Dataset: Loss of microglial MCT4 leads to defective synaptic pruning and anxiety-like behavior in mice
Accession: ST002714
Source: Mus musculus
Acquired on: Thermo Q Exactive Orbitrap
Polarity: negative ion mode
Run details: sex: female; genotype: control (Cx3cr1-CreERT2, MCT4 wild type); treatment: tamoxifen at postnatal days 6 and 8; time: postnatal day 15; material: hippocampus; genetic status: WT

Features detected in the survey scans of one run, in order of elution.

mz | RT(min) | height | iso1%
200.985 | 3.83 | 8.5e3 | -
171.047 | 3.83 | 7.9e3 | -
185.081 | 3.83 | 7.8e3 | -
234.819 | 3.84 | 6.9e4 | -
275.878 | 3.84 | 3.8e4 | -
125.899 | 3.84 | 2.9e4 | -
253.217 | 3.84 | 2.2e4 | -
376.800 | 3.84 | 1.8e4 | -
332.877 | 3.84 | 1.5e4 | -
350.861 | 3.84 | 1.4e4 | -
279.232 | 3.84 | 1.1e4 | -
363.034 | 3.84 | 1.1e4 | -
450.839 | 3.85 | 2.7e4 | -
213.185 | 3.85 | 1.5e4 | -
301.095 | 3.85 | 1.4e4 | -
218.857 | 3.85 | 1.4e4 | -
184.984 | 3.85 | 1.3e4 | -
375.804 | 3.85 | 1.1e4 | -
80.973 | 3.85 | 9.8e3 | -
284.267 | 3.85 | 9.7e3 | -
237.098 | 3.85 | 9.1e3 | -
339.002 | 3.85 | 7.8e3 | -
269.248 | 3.85 | 6.4e3 | -
136.990 | 3.85 | 2.5e4 | -
303.083 | 3.85 | 2.5e4 | -
255.900 | 3.85 | 1.7e4 | -
147.029 | 3.85 | 1.4e4 | -
110.984 | 3.85 | 1.4e4 | -
298.825 | 3.85 | 1.3e4 | -
259.818 | 3.85 | 1.1e4 | -
302.826 | 3.85 | 7.6e3 | -
452.835 | 3.86 | 2.7e4 | 37
135.030 | 3.86 | 1.7e4 | -
260.817 | 3.86 | 1.1e4 | -
100.924 | 3.86 | 7.4e3 | -
227.201 | 3.87 | 3.6e4 | 21
221.066 | 3.87 | 2.9e4 | -
288.929 | 3.87 | 2.1e4 | -
314.784 | 3.87 | 2.0e4 | -
445.016 | 3.87 | 1.4e4 | -
318.836 | 3.87 | 1.3e4 | -
300.101 | 3.87 | 1.3e4 | -
112.954 | 3.87 | 1.1e4 | -
102.054 | 3.87 | 8.4e3 | -
135.044 | 3.87 | 8.0e3 | -
178.883 | 3.87 | 4.5e4 | -
252.924 | 3.87 | 1.7e4 | -
377.013 | 3.87 | 1.6e4 | -
426.021 | 3.87 | 1.5e4 | -
317.837 | 3.87 | 1.3e4 | -
200.850 | 3.87 | 7.6e3 | -
341.108 | 3.87 | 5.7e3 | -
274.872 | 3.88 | 1.0e5 | -
346.055 | 3.88 | 6.0e4 | -
372.808 | 3.88 | 5.3e4 | 34
132.029 | 3.88 | 4.2e4 | -
317.779 | 3.88 | 4.1e4 | -
362.050 | 3.88 | 3.6e4 | -
454.776 | 3.88 | 3.0e4 | 41
394.755 | 3.88 | 2.2e4 | 41
320.837 | 3.88 | 1.7e4 | -
452.781 | 3.88 | 1.7e4 | -
275.871 | 3.88 | 1.7e4 | -
215.859 | 3.88 | 1.6e4 | -
180.899 | 3.88 | 1.5e4 | -
452.277 | 3.88 | 1.3e4 | -
234.941 | 3.88 | 1.2e4 | -
262.818 | 3.88 | 1.2e4 | -
451.839 | 3.88 | 1.0e4 | -
322.839 | 3.88 | 7.7e3 | -
200.942 | 3.88 | 7.5e3 | -
316.836 | 3.88 | 6.8e3 | -
297.827 | 3.89 | 3.7e4 | -
125.898 | 3.89 | 2.1e4 | -
254.913 | 3.89 | 2.0e4 | -
241.217 | 3.89 | 1.8e4 | -
167.019 | 3.89 | 1.3e4 | -
319.043 | 3.89 | 1.2e4 | -
158.924 | 3.89 | 9.9e3 | -
345.023 | 3.89 | 9.3e3 | -
198.893 | 3.89 | 8.7e3 | -
125.927 | 3.89 | 8.0e3 | -
108.055 | 3.89 | 7.0e3 | -
171.005 | 3.90 | 5.6e4 | -
134.889 | 3.90 | 5.0e4 | -
239.860 | 3.90 | 1.4e4 | -
197.894 | 3.90 | 4.2e4 | -
136.897 | 3.90 | 3.3e4 | -
242.859 | 3.90 | 2.0e4 | -
136.963 | 3.90 | 1.8e4 | -
239.936 | 3.90 | 1.2e4 | -
119.060 | 3.90 | 9.7e3 | -
104.034 | 3.90 | 8.7e3 | -
238.905 | 3.90 | 4.9e3 | -
194.945 | 3.91 | 7.8e4 | -
176.935 | 3.91 | 7.2e4 | -
137.939 | 3.91 | 6.9e4 | -
259.022 | 3.91 | 4.1e4 | -
276.820 | 3.91 | 2.3e4 | -
130.050 | 3.91 | 2.2e4 | -
175.043 | 3.91 | 2.1e4 | -
240.858 | 3.91 | 1.3e4 | -
314.838 | 3.91 | 1.2e4 | -
179.883 | 3.91 | 1.1e4 | -
322.044 | 3.91 | 8.9e3 | -
236.887 | 3.91 | 7.4e3 | -
227.004 | 3.91 | 7.0e3 | -
323.028 | 3.92 | 1.9e4 | -
119.931 | 3.92 | 7.3e3 | -
306.940 | 3.92 | 7.1e3 | -
136.941 | 3.92 | 4.9e3 | -
218.851 | 3.92 | 6.9e4 | -
132.945 | 3.92 | 2.3e4 | -
237.988 | 3.92 | 1.3e4 | -
318.777 | 3.92 | 1.2e4 | -
176.942 | 3.92 | 1.2e4 | -
338.988 | 3.92 | 6.5e3 | -
290.945 | 3.92 | 5.7e3 | -
192.022 | 3.92 | 5.1e3 | -
374.796 | 3.93 | 2.2e4 | -
348.043 | 3.93 | 2.2e4 | -
229.011 | 3.93 | 1.9e4 | -
216.928 | 3.93 | 1.1e4 | -
319.918 | 3.93 | 5.3e3 | -
270.931 | 3.94 | 7.3e3 | -
451.839 | 3.94 | 5.6e3 | -
226.995 | 3.94 | 5.0e3 | -
292.946 | 3.94 | 4.4e3 | -
236.861 | 3.95 | 1.3e4 | -
191.019 | 3.95 | 7.5e4 | -
297.820 | 3.95 | 4.2e4 | -
94.976 | 3.95 | 1.9e4 | -
162.102 | 3.95 | 1.2e4 | -
241.860 | 3.95 | 1.2e4 | -
244.861 | 3.95 | 1.0e4 | -
306.076 | 3.95 | 9.1e3 | -
217.988 | 3.95 | 8.3e3 | -
274.966 | 3.95 | 8.1e3 | -
134.902 | 3.95 | 7.1e3 | -
157.068 | 3.95 | 5.5e3 | -
130.956 | 3.96 | 7.0e3 | -
216.863 | 3.96 | 6.1e3 | -
142.981 | 3.96 | 5.9e3 | -
147.066 | 3.96 | 5.0e3 | -
238.859 | 3.97 | 8.6e3 | -
66.016 | 3.97 | 6.3e3 | -
175.945 | 3.97 | 1.7e4 | -
136.963 | 3.97 | 1.3e4 | -
241.059 | 3.97 | 8.4e3 | -
162.099 | 3.97 | 5.6e3 | -
154.994 | 3.97 | 5.2e3 | -
304.989 | 3.98 | 3.6e3 | -
232.939 | 3.99 | 1.3e4 | -
177.039 | 3.99 | 8.4e3 | -
145.086 | 3.99 | 3.8e3 | -
154.997 | 4.00 | 9.6e3 | -
97.974 | 4.00 | 6.9e3 | -
190.887 | 4.00 | 4.5e3 | -
273.966 | 4.03 | 7.5e4 | -
156.958 | 4.03 | 1.2e4 | -
136.963 | 4.03 | 7.4e3 | -
216.861 | 4.03 | 6.8e3 | -
306.990 | 4.03 | 4.3e3 | -
223.124 | 4.03 | 4.3e3 | -
85.006 | 4.03 | 4.1e3 | -
196.975 | 4.04 | 4.4e3 | -
126.055 | 4.04 | 3.9e3 | -
213.185 | 4.04 | 3.7e3 | -
234.913 | 4.04 | 3.5e3 | -
126.904 | 4.04 | 3.4e3 | -
147.019 | 4.05 | 3.3e3 | -
343.798 | 4.05 | 8.1e3 | -
228.063 | 4.06 | 4.7e3 | -
235.871 | 4.06 | 4.6e3 | -
311.013 | 4.06 | 4.5e3 | -
124.006 | 4.06 | 3.6e3 | -
353.881 | 4.07 | 6.3e3 | -
105.018 | 4.07 | 4.7e3 | -
136.897 | 4.08 | 7.3e3 | -
305.197 | 4.08 | 3.3e3 | -
93.044 | 4.08 | 3.2e3 | -
338.794 | 4.09 | 9.0e4 | -
339.796 | 4.09 | 6.1e4 | -
244.939 | 4.09 | 2.6e4 | -
194.896 | 4.09 | 1.4e4 | -
144.976 | 4.09 | 1.4e4 | -
398.761 | 4.09 | 1.0e4 | -
350.883 | 4.09 | 5.6e3 | -
94.983 | 4.09 | 5.3e3 | -
78.965 | 4.09 | 4.8e3 | -
294.885 | 4.09 | 4.0e3 | -
237.915 | 4.09 | 3.8e3 | -
332.802 | 4.09 | 3.6e3 | -
337.796 | 4.10 | 7.5e4 | -
334.797 | 4.10 | 6.9e4 | -
336.795 | 4.10 | 4.4e4 | -
354.880 | 4.10 | 6.2e3 | -
193.910 | 4.10 | 5.9e3 | -
396.761 | 4.10 | 5.8e3 | -
292.945 | 4.10 | 4.0e3 | -
